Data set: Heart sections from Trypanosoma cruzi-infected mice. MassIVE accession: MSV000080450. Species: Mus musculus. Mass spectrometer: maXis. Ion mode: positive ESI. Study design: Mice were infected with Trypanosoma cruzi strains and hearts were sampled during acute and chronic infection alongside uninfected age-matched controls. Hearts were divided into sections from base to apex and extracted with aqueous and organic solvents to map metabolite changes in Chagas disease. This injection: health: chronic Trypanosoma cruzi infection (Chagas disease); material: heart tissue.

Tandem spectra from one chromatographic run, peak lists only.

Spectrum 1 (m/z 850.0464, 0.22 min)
large: [808.0014]
small: [88.0231 92.0295 180.9738 182.9718 183.9586 230.9286 236.9630 243.9388 245.9375 246.9213 247.9306 250.9217 254.9704 299.9297 319.9303 339.9479 431.9492 451.9533 472.9503 543.9524 563.9630 655.9838 675.9790 676.9984 693.9907 808.9996 810.0021]

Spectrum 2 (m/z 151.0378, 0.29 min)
large: [82.0157 86.9941 100.0256 105.0057 118.0368 123.0156 128.0230 146.0308]
small: [82.9466 83.0187 87.9964 91.0558 95.0222 101.0258 106.0062 107.0051 110.0150 119.0356 124.0156 130.0157 132.9999 135.0302 147.0307 148.9765]

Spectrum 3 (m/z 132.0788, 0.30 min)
large: [90.0569 132.0786]
small: [87.0577 87.0807 91.0608 114.0680 115.0520]

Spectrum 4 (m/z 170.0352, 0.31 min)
large: [100.0261 101.0237 110.0746 118.0359 134.0629 137.0405 146.0309 165.0376 170.0346]
small: [81.0459 81.0714 82.0198 87.9933 105.0024 107.0042 123.0175 136.0475 136.8333 138.0427 140.9899 150.9432 152.0681 153.0228 153.0687 154.1194 157.9706 160.0529 166.0415]

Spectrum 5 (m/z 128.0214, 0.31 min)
large: [86.9945 105.0058 118.0371 123.0165]
small: [82.0158 82.0703 84.0453 87.9973 96.9921 100.0254 101.0307 106.0080 122.9625 124.0183 124.9950 128.0208]

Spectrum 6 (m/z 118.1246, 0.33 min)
large: [100.1134 105.0045 118.1244]
small: [76.9689 99.1051 99.9819 101.1136 102.0936 107.0030 116.1062]

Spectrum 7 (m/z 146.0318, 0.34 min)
large: [84.0468 130.0517]
small: [74.9817 84.0827 85.0683 87.9975 102.0605 103.0244 105.0070 106.0007 106.0336 109.0304 118.0361 119.0325 120.9811 123.0148 129.0286 137.0434 146.0329]

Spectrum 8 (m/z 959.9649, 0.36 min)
large: [132.0760 136.0638 957.9910 959.9687]
small: [104.1093 114.0692 137.0424 148.0846 156.0760 184.0824 185.9749 237.0318 324.9404 370.0552 385.8625 388.0598 414.9471 479.4873 480.9267 513.7936 524.9601 545.9651 588.8771 654.0095 701.4588 713.9476 719.7936 769.3786]

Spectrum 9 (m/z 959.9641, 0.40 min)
large: [136.0622 146.1679 690.4116 957.9954]
small: [95.0123 112.0519 112.1086 147.9547 185.9558 226.9160 230.9216 252.9271 294.9960 361.9670 373.0075 429.9975 433.9448 443.9726 461.0549 468.0232 469.9201 578.8354 624.1340 673.0025 713.9739 796.3844 822.9373 850.9185]

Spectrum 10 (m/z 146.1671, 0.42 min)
large: [84.0464 84.0834 112.1141]
small: [77.9341 86.9997 100.0229 105.0039 106.0059 110.9759 123.0167 129.1436 134.0417 143.0853]

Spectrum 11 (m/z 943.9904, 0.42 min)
large: [943.9928]
small: [130.0539 136.0641 146.1669 182.0822 186.0741 196.9532 251.0908 292.0750 295.2580 307.0421 353.9055 473.8867 508.7798 516.8333 535.8517 548.9576 554.9316 564.9304 581.3499 605.8679 607.6835 645.0979 662.8795 684.7825 927.5621]

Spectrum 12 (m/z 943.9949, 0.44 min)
large: [943.9852]
small: [146.1660 287.0138 407.0704 414.9585 422.8567 426.7812 435.8755 442.8721 452.9445 471.8580 490.9098 508.7972 517.0403 520.8152 520.8699 521.9204 560.8544 577.8053 597.9326 618.9033 645.4786 657.1907 727.8898 735.0541 746.8685 758.9301 918.6486]
